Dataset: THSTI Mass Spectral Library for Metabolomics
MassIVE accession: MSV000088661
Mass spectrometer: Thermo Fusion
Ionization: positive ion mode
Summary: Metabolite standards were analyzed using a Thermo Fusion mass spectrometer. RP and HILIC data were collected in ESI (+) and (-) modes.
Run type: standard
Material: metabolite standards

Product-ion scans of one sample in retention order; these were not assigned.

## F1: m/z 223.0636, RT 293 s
209.5339 <0.15> / 200.6998 <0.15> / 173.5231 <1.00> / 151.3066 <0.13> / 142.0978 <0.14> / 78.2374 <0.14> / 67.5363 <0.14> / 64.4442 <0.13> / 61.6273 <0.14> / 53.0281 <0.14>

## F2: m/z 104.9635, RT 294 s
96.9955 <0.24> / 95.0499 <0.07> / 95.0168 <0.21> / 93.0375 <0.14> / 91.0582 <1.00> / 81.0010 <0.11>

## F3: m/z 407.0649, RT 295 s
389.3747 <0.10> / 386.0038 <0.13> / 385.9752 <0.11> / 374.7701 <0.09> / 227.0228 <0.67> / 212.1539 <0.09> / 209.0122 <1.00> / 96.0754 <0.10> / 87.0848 <0.09> / 84.9603 <0.14>

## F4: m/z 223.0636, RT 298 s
219.3941 <0.16> / 173.5267 <1.00> / 173.5172 <0.60> / 140.4699 <0.15> / 126.5620 <0.16> / 95.5913 <0.14> / 86.8960 <0.15> / 78.8958 <0.18> / 72.5175 <0.16> / 56.7762 <0.14>

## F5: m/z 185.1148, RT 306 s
131.9933 <0.41> / 117.9805 <0.59> / 116.9727 <1.00> / 51.0440 <0.48>

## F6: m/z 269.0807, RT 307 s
251.0719 <0.39> / 223.0755 <1.00> / 221.8078 <0.11> / 205.0666 <0.51> / 196.7722 <0.14> / 177.0709 <0.14> / 53.9004 <0.10>

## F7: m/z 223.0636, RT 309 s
212.1467 <0.59> / 209.0132 <1.00> / 195.8529 <0.68> / 177.0667 <0.59> / 62.0322 <0.56> / 52.9105 <0.56>

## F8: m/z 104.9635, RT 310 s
96.9960 <0.07> / 95.0498 <0.17> / 95.0166 <0.06> / 91.0582 <1.00>

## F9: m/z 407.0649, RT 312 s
255.0195 <0.19> / 245.0344 <0.06> / 237.0089 <0.19> / 227.0228 <1.00> / 209.0123 <0.74> / 191.0025 <0.17> / 184.0054 <0.07> / 165.9951 <0.08> / 153.0555 <0.08> / 84.9604 <0.31>

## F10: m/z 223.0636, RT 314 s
216.8365 <0.93> / 178.1578 <0.78> / 135.9538 <0.75> / 116.8765 <0.77> / 85.0072 <1.00>

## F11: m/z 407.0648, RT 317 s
255.0191 <0.10> / 237.0085 <0.09> / 227.0230 <1.00> / 209.0123 <0.93> / 191.0031 <0.26> / 184.0056 <0.20> / 165.9949 <0.07> / 153.0559 <0.06> / 141.0843 <0.06> / 84.9600 <0.42>

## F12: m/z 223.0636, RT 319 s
213.1108 <0.11> / 209.0129 <0.13> / 204.3785 <0.11> / 173.5257 <1.00> / 173.5167 <0.27> / 104.6605 <0.11> / 96.5174 <0.10> / 76.3773 <0.11> / 72.4360 <0.12> / 50.5696 <0.11>

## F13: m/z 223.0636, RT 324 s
209.0133 <1.00> / 163.1152 <0.83> / 141.1161 <0.80> / 111.0700 <0.79>

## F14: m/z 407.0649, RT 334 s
255.0198 <0.13> / 245.0352 <0.09> / 237.0092 <0.12> / 227.0230 <1.00> / 209.0124 <0.95> / 191.0018 <0.30> / 184.0058 <0.11> / 153.0556 <0.09> / 135.0449 <0.06> / 84.9600 <0.20>

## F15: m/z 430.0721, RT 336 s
370.6603 <0.19> / 345.0975 <1.00> / 288.3137 <0.21> / 255.0002 <0.24> / 240.1995 <0.24> / 160.0201 <0.20>

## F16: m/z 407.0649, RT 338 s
255.0197 <0.15> / 245.0350 <0.09> / 237.0075 <0.16> / 227.0228 <0.91> / 209.0123 <1.00> / 191.0016 <0.31> / 184.0055 <0.11> / 165.9953 <0.11> / 135.0448 <0.04> / 84.9604 <0.24>

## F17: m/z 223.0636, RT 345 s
195.8285 <0.68> / 191.1487 <1.00> / 149.1493 <0.72> / 101.9061 <0.79> / 76.0969 <0.73> / 65.0437 <0.74>

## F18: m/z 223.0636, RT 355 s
147.8607 <1.00> / 108.9001 <0.80> / 66.0531 <0.79> / 58.9780 <0.90>

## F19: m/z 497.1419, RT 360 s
453.7126 <0.47> / 386.2213 <0.56> / 345.0964 <0.92> / 231.2380 <0.43> / 161.0225 <1.00> / 147.8515 <0.49> / 130.0963 <0.46> / 69.9673 <0.39>

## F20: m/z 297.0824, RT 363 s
283.0331 <1.00> / 88.0252 <0.21> / 83.9423 <0.20> / 72.9791 <0.19> / 54.9879 <0.21>

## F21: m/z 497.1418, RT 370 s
422.6573 <0.11> / 385.7951 <0.12> / 385.7126 <0.12> / 385.1307 <0.11> / 382.3705 <0.13> / 345.0943 <1.00> / 344.0876 <0.15> / 193.0489 <0.12> / 175.0383 <0.50> / 161.0221 <0.40>

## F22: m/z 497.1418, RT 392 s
497.1424 <1.00> / 409.1300 <0.02> / 346.1004 <0.03> / 345.0948 <0.38> / 344.0901 <0.03> / 296.7909 <0.03> / 294.8736 <0.02> / 175.0377 <0.04> / 161.0226 <0.09> / 136.9935 <0.02>

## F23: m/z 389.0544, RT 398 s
379.0707 <0.41> / 361.0598 <1.00> / 349.0609 <0.08> / 347.0468 <0.09> / 343.0523 <0.08> / 331.0503 <0.17> / 251.0248 <0.10> / 239.0245 <0.25> / 221.0136 <0.12> / 197.0140 <0.08>

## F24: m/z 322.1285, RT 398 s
309.1139 <0.22> / 278.2328 <0.20> / 269.0828 <0.33> / 251.0728 <0.73> / 223.0775 <1.00> / 166.9388 <0.20> / 143.0053 <0.19> / 101.0684 <0.21> / 98.9685 <0.18> / 79.9693 <0.20>

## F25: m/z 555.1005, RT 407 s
497.1423 <1.00> / 427.7364 <0.07> / 386.2085 <0.07> / 345.0961 <0.07> / 127.0695 <0.06>

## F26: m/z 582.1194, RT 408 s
526.4318 <0.27> / 497.1452 <1.00> / 437.9273 <0.23> / 386.2581 <0.24> / 345.0965 <0.30> / 205.2455 <0.27> / 139.0700 <0.23> / 103.0941 <0.23> / 77.0927 <0.21>

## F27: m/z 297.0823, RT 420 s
283.0337 <1.00> / 212.7864 <0.24> / 131.8422 <0.25> / 101.0682 <0.22> / 53.0805 <0.24>

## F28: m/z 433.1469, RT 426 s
433.1477 <1.00> / 411.7329 <0.04> / 409.1845 <0.04> / 385.1435 <0.04> / 385.0805 <0.04> / 344.6788 <0.03> / 281.7652 <0.04> / 281.0997 <0.41> / 277.0884 <0.03> / 155.0446 <0.03>

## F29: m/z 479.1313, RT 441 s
479.1322 <1.00> / 299.3127 <0.05> / 291.2159 <0.05> / 267.7956 <0.05> / 262.7857 <0.05> / 255.1501 <0.05> / 99.8613 <0.05> / 51.0559 <0.05>

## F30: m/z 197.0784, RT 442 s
191.8524 <0.19> / 175.0670 <0.20> / 119.9513 <0.60> / 93.0274 <0.23> / 91.9564 <1.00> / 90.9484 <0.32>

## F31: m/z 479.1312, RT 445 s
479.1322 <1.00> / 473.3741 <0.07> / 385.3636 <0.08> / 249.0876 <0.05> / 186.9822 <0.05> / 165.1604 <0.05> / 129.9420 <0.05> / 113.9656 <0.06> / 102.1105 <0.06> / 60.9205 <0.05>

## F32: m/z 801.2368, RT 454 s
801.2451 <1.00> / 649.1938 <0.44> / 617.9850 <0.30> / 453.2946 <0.30> / 279.0240 <0.29> / 239.0261 <0.28> / 84.8750 <0.27> / 77.9836 <0.25>

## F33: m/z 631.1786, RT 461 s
631.1796 <1.00> / 534.1035 <0.03> / 479.1352 <0.17> / 364.8699 <0.03> / 295.0605 <0.11> / 170.9392 <0.03> / 90.1078 <0.03>

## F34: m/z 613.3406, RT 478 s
613.3409 <1.00> / 487.0341 <0.06> / 470.0896 <0.05> / 386.2437 <0.07> / 386.1977 <0.06> / 384.7761 <0.05> / 312.9859 <0.05> / 240.7665 <0.05> / 101.8712 <0.05> / 93.9851 <0.05>

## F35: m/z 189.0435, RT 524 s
134.1701 <0.06> / 111.8497 <0.06> / 102.9709 <0.07> / 102.0125 <0.06> / 100.9358 <0.06> / 95.0270 <0.05> / 91.0835 <0.06> / 84.9600 <1.00> / 55.9251 <0.05>

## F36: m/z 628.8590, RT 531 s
528.1977 <0.26> / 445.3681 <0.26> / 427.2462 <0.25> / 386.3400 <0.24> / 386.2683 <0.30> / 288.9247 <1.00> / 239.0850 <0.24> / 228.9036 <0.27> / 220.9360 <0.56> / 90.9773 <0.47>

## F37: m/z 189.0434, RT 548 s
153.0149 <0.05> / 92.9504 <0.06> / 84.9600 <1.00> / 73.9982 <0.06> / 67.9121 <0.06>

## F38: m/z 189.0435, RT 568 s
170.0009 <0.06> / 102.9710 <0.11> / 84.9605 <1.00> / 75.0198 <0.07>

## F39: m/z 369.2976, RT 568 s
369.3000 <1.00> / 339.2815 <0.22> / 261.7080 <0.22> / 90.9774 <0.37> / 80.0471 <0.20>

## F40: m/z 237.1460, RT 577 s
224.0654 <0.13> / 223.0641 <1.00> / 165.0174 <0.16> / 147.1544 <0.14> / 84.9604 <0.21> / 74.9329 <0.11>

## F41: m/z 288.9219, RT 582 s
96.0319 <0.04> / 90.9769 <1.00>

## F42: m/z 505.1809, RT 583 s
438.1976 <0.11> / 437.1942 <1.00>

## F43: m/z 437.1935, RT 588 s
437.1976 <1.00> / 385.0710 <0.01> / 303.1206 <0.11> / 90.9776 <0.04> / 88.8618 <0.01>

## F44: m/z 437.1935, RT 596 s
437.1978 <1.00> / 417.2769 <0.02> / 345.2800 <0.02> / 303.1226 <0.10> / 188.8302 <0.02> / 90.9774 <0.03>

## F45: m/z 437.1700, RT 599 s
437.1729 <1.00> / 303.1227 <0.17> / 178.0264 <0.05> / 158.9519 <0.04> / 156.9630 <0.05> / 148.0449 <0.04> / 90.9773 <0.11> / 69.8868 <0.05> / 63.0662 <0.05>

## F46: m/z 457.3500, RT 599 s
457.3500 <1.00> / 386.4050 <0.03> / 333.0788 <0.03> / 285.9810 <0.03> / 256.2805 <0.03> / 194.1578 <0.03> / 171.8135 <0.03> / 103.9902 <0.03> / 95.9792 <0.03> / 81.8954 <0.03>

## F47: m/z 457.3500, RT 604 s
457.3503 <1.00> / 423.7901 <0.06> / 386.3396 <0.05> / 331.0627 <0.05> / 212.8777 <0.05> / 147.0328 <0.05> / 138.8734 <0.05> / 90.9772 <0.06> / 53.9809 <0.05>

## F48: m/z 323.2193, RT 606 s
179.8470 <0.88> / 113.1307 <0.88> / 103.0833 <0.89> / 102.8584 <1.00> / 57.9187 <0.89>

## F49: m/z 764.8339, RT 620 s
663.9866 <0.04> / 288.9222 <1.00> / 226.9534 <0.05> / 220.9349 <0.35> / 90.9769 <0.24> / 51.0784 <0.04>

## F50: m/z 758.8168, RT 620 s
550.2458 <0.09> / 451.0421 <0.08> / 428.1622 <0.08> / 418.8841 <0.33> / 386.0422 <0.09> / 385.9781 <0.09> / 350.8931 <1.00> / 288.9225 <0.65> / 220.9367 <0.32> / 90.9775 <0.37>

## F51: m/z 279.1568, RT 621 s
232.9295 <0.09> / 219.0571 <0.56> / 204.9350 <0.14> / 201.0465 <0.16> / 186.9240 <0.05> / 176.9390 <0.16> / 158.9280 <0.25> / 149.0236 <1.00> / 84.9600 <0.27> / 80.9486 <0.10>

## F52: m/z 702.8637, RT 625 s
545.0386 <0.05> / 386.1702 <0.06> / 292.2731 <0.05> / 288.9244 <0.10> / 226.9517 <1.00> / 220.9356 <0.07> / 158.9644 <0.63> / 90.9775 <0.34> / 66.9661 <0.04> / 63.9705 <0.05>

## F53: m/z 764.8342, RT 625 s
288.9225 <1.00> / 220.9351 <0.34> / 158.9651 <0.10> / 90.9776 <0.21>

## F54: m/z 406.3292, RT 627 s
360.3271 <1.00> / 271.9570 <0.50> / 240.9547 <0.54> / 182.0917 <0.46> / 89.0285 <0.47> / 88.8604 <0.40> / 74.0500 <0.50>

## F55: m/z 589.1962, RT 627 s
589.1976 <1.00> / 462.3688 <0.04> / 220.9360 <0.06> / 210.2152 <0.04> / 189.1840 <0.04> / 101.9811 <0.04> / 90.9774 <0.16>

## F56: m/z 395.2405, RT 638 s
357.8386 <0.93> / 217.8624 <0.85> / 185.8982 <0.93> / 146.9508 <0.90> / 139.0831 <0.88> / 56.0790 <1.00>

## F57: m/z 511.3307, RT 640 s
361.1903 <0.07> / 357.1960 <0.08> / 344.1838 <0.07> / 343.1796 <0.89> / 325.1689 <0.26> / 221.0336 <0.29> / 217.0385 <0.06> / 203.0229 <1.00> / 185.0123 <0.37> / 90.9769 <0.08>

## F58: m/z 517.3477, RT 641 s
450.3691 <0.18> / 449.3603 <1.00> / 386.2610 <0.05> / 386.2348 <0.05> / 386.1037 <0.04> / 309.2061 <0.09> / 227.2197 <0.05> / 176.9235 <0.06> / 158.9651 <0.06> / 90.9775 <0.23>

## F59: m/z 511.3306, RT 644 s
361.1907 <0.09> / 357.1956 <0.08> / 344.1834 <0.06> / 343.1795 <0.94> / 325.1689 <0.23> / 221.0334 <0.29> / 217.0387 <0.08> / 203.0229 <1.00> / 185.0124 <0.34> / 90.9769 <0.07>

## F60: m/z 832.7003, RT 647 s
407.3354 <0.04> / 406.3299 <0.49> / 361.3285 <0.07> / 360.3241 <1.00> / 288.9222 <0.30> / 220.9365 <0.08> / 90.9774 <0.07>

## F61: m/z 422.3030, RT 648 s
408.7485 <0.09> / 394.2996 <1.00> / 383.6876 <0.09> / 376.3182 <0.12> / 376.2919 <0.59> / 332.3753 <0.09> / 326.7524 <0.08> / 260.0187 <0.09> / 245.9575 <0.09> / 90.9774 <0.35>

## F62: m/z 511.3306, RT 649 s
343.1798 <0.80> / 325.1685 <0.22> / 221.0335 <0.30> / 203.0230 <1.00> / 185.0124 <0.33> / 167.0032 <0.04> / 90.9775 <0.10>

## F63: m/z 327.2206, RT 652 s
327.2225 <0.05> / 313.2054 <1.00> / 295.1956 <0.26>

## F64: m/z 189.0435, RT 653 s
181.8956 <0.05> / 172.0833 <0.05> / 164.8156 <0.05> / 144.1826 <0.05> / 102.9711 <0.05> / 97.8591 <0.04> / 92.9502 <0.14> / 84.9600 <1.00> / 59.9393 <0.05>

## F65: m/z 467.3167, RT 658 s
465.7260 <0.29> / 398.0190 <0.29> / 394.3028 <0.42> / 385.8782 <0.27> / 346.4124 <0.26> / 329.3203 <0.28> / 284.9358 <0.30> / 215.8298 <0.25> / 90.9775 <1.00>

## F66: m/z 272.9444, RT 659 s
115.9089 <0.22> / 93.1002 <0.18> / 90.9775 <1.00> / 89.1266 <0.19> / 56.9894 <0.19> / 50.0436 <0.17>

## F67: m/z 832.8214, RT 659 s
723.8762 <0.04> / 712.9035 <0.04> / 444.8595 <0.04> / 385.9652 <0.05> / 385.9328 <0.04> / 288.9223 <1.00> / 226.9530 <0.06> / 220.9349 <0.32> / 99.8922 <0.04> / 90.9776 <0.17>

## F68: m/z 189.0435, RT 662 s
173.5273 <0.16> / 173.5180 <0.12> / 118.3745 <0.04> / 84.9600 <1.00>

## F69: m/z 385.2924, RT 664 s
385.2930 <1.00> / 374.8003 <0.01> / 354.9930 <0.01> / 306.9125 <0.01> / 235.0506 <0.01> / 217.1061 <0.01> / 217.0401 <0.04> / 95.0862 <0.01>

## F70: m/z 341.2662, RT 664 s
341.2667 <1.00> / 264.7289 <0.04> / 249.2950 <0.05> / 183.0929 <0.04> / 167.0688 <0.04> / 102.0921 <0.08> / 100.0768 <0.04> / 90.9775 <0.27> / 88.0765 <0.17> / 80.9485 <0.04>

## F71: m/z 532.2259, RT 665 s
402.4131 <0.06> / 376.3209 <0.11> / 360.3242 <0.42> / 359.3143 <0.10> / 358.3083 <1.00> / 282.9064 <0.06> / 263.2982 <0.06> / 104.0944 <0.07> / 99.0519 <0.06> / 95.0863 <0.07>

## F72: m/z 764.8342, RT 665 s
288.9223 <1.00> / 220.9345 <0.35> / 175.8362 <0.04> / 158.9655 <0.06> / 90.9775 <0.25> / 72.9089 <0.04>

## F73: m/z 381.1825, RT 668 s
266.0845 <0.25> / 158.1312 <0.24> / 110.9976 <0.24> / 90.9775 <1.00> / 80.0858 <0.21> / 70.9257 <0.22>

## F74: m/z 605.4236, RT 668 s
605.4246 <1.00> / 548.7992 <0.01> / 460.1677 <0.02> / 386.2310 <0.01> / 386.2035 <0.01> / 220.9367 <0.02> / 144.1561 <0.01> / 101.9614 <0.01> / 94.9014 <0.01> / 90.9774 <0.02>

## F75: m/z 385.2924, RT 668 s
385.2928 <1.00> / 235.0493 <0.11> / 217.0387 <0.36> / 204.0641 <0.02> / 203.0239 <0.02> / 199.0295 <0.07> / 185.0137 <0.03> / 167.0030 <0.02> / 97.0689 <0.01> / 91.9987 <0.02>

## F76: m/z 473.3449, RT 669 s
473.3456 <1.00> / 385.9970 <0.01> / 385.7233 <0.01> / 344.1381 <0.01> / 343.1324 <0.03> / 321.9215 <0.01> / 268.1584 <0.01> / 222.0166 <0.01> / 219.7943 <0.01> / 90.9773 <0.02>

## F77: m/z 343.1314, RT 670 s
343.1327 <1.00> / 307.1218 <0.36> / 265.9211 <0.35> / 265.1268 <0.40> / 241.1213 <0.38> / 193.0621 <0.33> / 189.1857 <0.36> / 185.8289 <0.42> / 123.9354 <0.33> / 90.9774 <0.52>

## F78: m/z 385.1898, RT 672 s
235.0508 <0.24> / 225.9502 <0.06> / 223.2173 <0.05> / 217.0387 <1.00> / 203.0234 <0.06> / 199.0296 <0.25> / 187.0058 <0.05> / 138.8865 <0.05> / 81.0706 <0.05> / 57.0065 <0.05>

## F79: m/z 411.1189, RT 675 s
343.2233 <0.10> / 343.1317 <1.00> / 123.1297 <0.06> / 90.9774 <0.12> / 80.9540 <0.06>

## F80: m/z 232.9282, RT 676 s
173.5296 <0.15> / 173.5202 <1.00> / 84.9600 <0.25> / 81.8249 <0.05>

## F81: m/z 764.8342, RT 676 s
617.1209 <0.06> / 550.7943 <0.05> / 513.7346 <0.06> / 416.4029 <0.05> / 288.9224 <1.00> / 254.7907 <0.04> / 226.9528 <0.07> / 220.9349 <0.44> / 158.9650 <0.05> / 90.9775 <0.20>

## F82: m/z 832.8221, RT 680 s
753.6962 <0.06> / 595.3475 <0.06> / 350.8947 <0.08> / 288.9221 <1.00> / 220.9349 <0.39> / 158.9651 <0.07> / 138.9893 <0.06> / 90.9774 <0.09> / 88.0817 <0.05> / 56.0773 <0.05>

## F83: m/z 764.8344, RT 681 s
587.1853 <0.05> / 537.9412 <0.05> / 445.2403 <0.04> / 350.8966 <0.05> / 318.9601 <0.04> / 288.9224 <1.00> / 220.9348 <0.47> / 182.1855 <0.04> / 158.9654 <0.08> / 90.9776 <0.19>

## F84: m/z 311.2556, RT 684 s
311.2580 <0.21> / 308.7458 <0.18> / 248.8004 <0.20> / 235.2644 <0.20> / 209.1192 <0.24> / 184.8469 <0.19> / 180.0348 <0.16> / 161.0974 <1.00> / 135.0453 <0.85> / 58.9050 <0.16>

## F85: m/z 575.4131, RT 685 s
575.4139 <1.00> / 386.0063 <0.01> / 250.7309 <0.01> / 216.2414 <0.01> / 158.9653 <0.01> / 144.0298 <0.01> / 90.9774 <0.01> / 77.0605 <0.01> / 64.0462 <0.01> / 63.9344 <0.03>

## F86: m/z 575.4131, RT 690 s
575.4142 <1.00> / 295.1584 <0.01> / 293.1432 <0.01> / 210.9442 <0.01> / 183.9765 <0.01> / 138.1087 <0.01> / 132.0341 <0.01> / 90.9774 <0.02> / 63.9344 <0.04> / 52.0783 <0.01>

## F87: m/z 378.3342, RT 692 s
378.3342 <1.00> / 344.1403 <0.14> / 302.3481 <0.13> / 274.9743 <0.15> / 195.9001 <0.12> / 188.0148 <0.19> / 184.0196 <0.19> / 105.1163 <0.12> / 89.0604 <0.20> / 85.0511 <0.14>

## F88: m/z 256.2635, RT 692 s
256.2658 <1.00> / 144.1271 <0.20> / 102.0921 <0.42> / 88.0766 <0.93> / 75.1018 <0.20>

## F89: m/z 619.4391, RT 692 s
619.4399 <1.00> / 395.4217 <0.02> / 288.9243 <0.05> / 278.8962 <0.04> / 278.0471 <0.03> / 220.9364 <0.11> / 138.8286 <0.03> / 115.1576 <0.03> / 90.9775 <0.10> / 80.9486 <0.02>

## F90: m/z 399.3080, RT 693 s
399.3087 <1.00> / 354.1785 <0.01> / 339.2233 <0.08> / 321.2112 <0.13> / 90.9775 <0.02> / 80.9486 <0.02> / 63.9214 <0.01>

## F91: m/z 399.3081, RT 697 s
399.3087 <1.00> / 339.2226 <0.12> / 321.2124 <0.21> / 293.7011 <0.06> / 252.2456 <0.06> / 218.9902 <0.05> / 164.0606 <0.05> / 138.8798 <0.07> / 110.8955 <0.05> / 105.0633 <0.06>

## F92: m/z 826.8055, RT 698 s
540.9478 <0.30> / 388.6927 <0.26> / 374.8837 <0.26> / 350.8952 <1.00> / 336.8019 <0.31> / 324.8588 <0.28> / 288.9235 <0.95> / 246.1622 <0.31> / 233.9579 <0.31> / 90.9773 <0.42>

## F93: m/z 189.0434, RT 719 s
143.0150 <0.06> / 128.8582 <0.06> / 84.9600 <1.00> / 56.9177 <0.05> / 50.0510 <0.06>

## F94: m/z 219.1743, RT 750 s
219.1761 <0.89> / 203.1443 <1.00> / 153.1081 <0.53> / 65.9201 <0.54>

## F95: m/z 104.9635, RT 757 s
96.9958 <0.09> / 95.0497 <0.08> / 95.0165 <0.21> / 93.0375 <0.07> / 91.0583 <1.00> / 90.9484 <0.11> / 84.0566 <0.06> / 81.0011 <0.08> / 73.9803 <0.06>

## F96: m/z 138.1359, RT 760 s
122.9747 <0.08> / 104.9642 <0.32> / 102.9486 <0.22> / 95.0864 <1.00> / 93.0705 <0.14> / 90.9480 <0.57> / 86.9535 <0.07> / 82.0738 <0.10> / 81.0707 <0.87> / 79.0549 <0.27>

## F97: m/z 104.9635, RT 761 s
96.9957 <0.16> / 95.0168 <0.21> / 93.0374 <0.08> / 91.0583 <1.00> / 90.9487 <0.08> / 81.0008 <0.10> / 65.0549 <0.05>

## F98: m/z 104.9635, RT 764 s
96.9960 <0.18> / 95.0168 <0.28> / 93.0375 <0.07> / 91.0582 <1.00> / 90.9484 <0.09> / 81.0008 <0.09> / 59.9079 <0.04>

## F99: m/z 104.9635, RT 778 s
96.9961 <0.17> / 95.0499 <0.07> / 95.0169 <0.22> / 95.0138 <0.04> / 93.0375 <0.07> / 91.0577 <1.00> / 90.9484 <0.13> / 81.0010 <0.20>

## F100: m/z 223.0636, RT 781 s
209.0127 <0.94> / 177.1035 <0.90> / 156.0558 <0.79> / 129.0848 <1.00>
